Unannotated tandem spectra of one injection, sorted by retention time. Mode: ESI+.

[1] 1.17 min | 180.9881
strong (>30%): 101.000
medium (5-30%): 95.972 97.967 98.006 102.998 132.925 144.989 159.972 162.973 170.962

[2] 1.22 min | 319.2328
strong (>30%): 162.972 180.982 240.985
medium (5-30%): 149.968 180.948 181.986 197.127 200.919 239.981 301.078

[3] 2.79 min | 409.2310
strong (>30%): 391.206 407.202
medium (5-30%): 175.112 315.122 373.197 375.216 377.191 387.152 392.213 393.222

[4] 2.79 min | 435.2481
strong (>30%): 133.105 148.080 199.121 239.082 280.147 357.202 375.222 376.212 379.158 429.157

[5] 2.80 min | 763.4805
strong (>30%): 393.224
medium (5-30%): 391.208 394.226 395.233 409.219
weak (<5%): 375.213 376.215 377.222 392.211 407.202

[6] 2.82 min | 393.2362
strong (>30%): 391.209
medium (5-30%): 109.099 299.200 359.182 361.201 363.211 373.199 375.214 376.218 391.168

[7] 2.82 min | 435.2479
strong (>30%): 301.222 305.210 357.204 375.213 394.217 397.210 406.205 417.222 433.175 433.218

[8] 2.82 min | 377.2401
strong (>30%): 375.214
medium (5-30%): 149.090 270.160 289.177 299.202 315.193 317.173 317.206 321.246 361.161

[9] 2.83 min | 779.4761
strong (>30%): 391.208 393.223 409.218
medium (5-30%): 392.211 394.224 395.235 407.204 408.206 410.224 411.233

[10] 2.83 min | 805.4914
strong (>30%): 393.224 435.233 436.237
medium (5-30%): 375.214 391.207 394.225 409.215 421.220 437.246 451.229

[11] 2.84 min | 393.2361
strong (>30%): 391.208
medium (5-30%): 109.100 299.194 317.213 359.181 361.196 363.212 373.198 375.210 376.219

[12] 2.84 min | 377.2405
strong (>30%): 375.212
medium (5-30%): 131.082 235.113 247.060 289.222 299.195 359.218
weak (<5%): 135.049 265.181 281.189

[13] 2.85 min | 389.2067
strong (>30%): 171.115 193.080 233.118 272.173 297.194 343.180 359.180 373.198 374.200 387.173

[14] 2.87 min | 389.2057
strong (>30%): 193.087 299.193 329.171 331.188 344.195 357.216 359.184 373.196 387.177 387.248

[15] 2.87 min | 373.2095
strong (>30%): 109.098 317.207 335.221 371.135
medium (5-30%): 119.081 151.109 171.114 173.093 227.139 239.143

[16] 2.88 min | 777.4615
strong (>30%): 391.207 393.224 409.218 410.222
medium (5-30%): 377.224 392.213 395.240 405.181 407.205 421.218

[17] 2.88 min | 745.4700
strong (>30%): 375.212 377.227 391.206 393.223 395.238
medium (5-30%): 363.211 376.216 379.241 392.210 394.225

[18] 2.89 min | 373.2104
strong (>30%): 107.086 157.096 171.118 199.146 229.157 295.108 301.215 317.211 318.209 319.221

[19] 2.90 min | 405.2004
strong (>30%): 225.124 269.082 300.271 319.219 331.186 371.226 373.202 375.206 377.196 403.205

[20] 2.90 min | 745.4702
strong (>30%): 375.212 377.227 379.240 391.208 393.223 395.239
medium (5-30%): 373.198 376.215 378.232 392.208

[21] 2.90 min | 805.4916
strong (>30%): 435.234
medium (5-30%): 375.212 391.206 393.223 395.238 421.251 433.219 436.239 437.245 451.228

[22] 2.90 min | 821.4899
strong (>30%): 391.205 393.225 435.234 436.235 451.226
medium (5-30%): 373.196 395.238 409.219 433.216 452.230

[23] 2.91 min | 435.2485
strong (>30%): 241.102 375.213 433.223
medium (5-30%): 357.202 358.208 373.208 376.216 392.209 417.221 421.180

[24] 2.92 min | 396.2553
strong (>30%): 109.099 165.048 251.120 289.217 299.197 308.200 361.203 363.212 393.221 394.225

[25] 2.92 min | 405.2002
strong (>30%): 145.097 149.131 175.096 245.108 330.143 347.181 351.168 375.177 389.196 403.171

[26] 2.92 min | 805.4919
strong (>30%): 435.234 436.239
medium (5-30%): 373.200 375.210 391.207 393.224 409.217 433.217 437.248 451.229

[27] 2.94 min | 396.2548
strong (>30%): 251.124 299.200 317.208 363.213 393.224 394.228
medium (5-30%): 291.191 301.213 362.207 378.238

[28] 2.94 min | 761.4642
strong (>30%): 375.211 377.229 391.208 393.223 395.238 407.202 409.218
medium (5-30%): 373.198 376.219 389.192

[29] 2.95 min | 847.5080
strong (>30%): 435.236 451.228 479.260 493.237
medium (5-30%): 375.212 421.258 433.219 436.232 476.269 479.227

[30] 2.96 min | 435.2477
strong (>30%): 109.098 375.210 433.218
medium (5-30%): 201.086 357.203 359.220 373.196 399.252 417.253 421.265

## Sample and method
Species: Cyanobacteria
Mass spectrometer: maXis
Preparation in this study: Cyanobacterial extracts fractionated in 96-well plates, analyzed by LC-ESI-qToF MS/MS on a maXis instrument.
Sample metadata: method: LC-ESI-qToF MS/MS, maXis
Dataset: Cyanobacteria
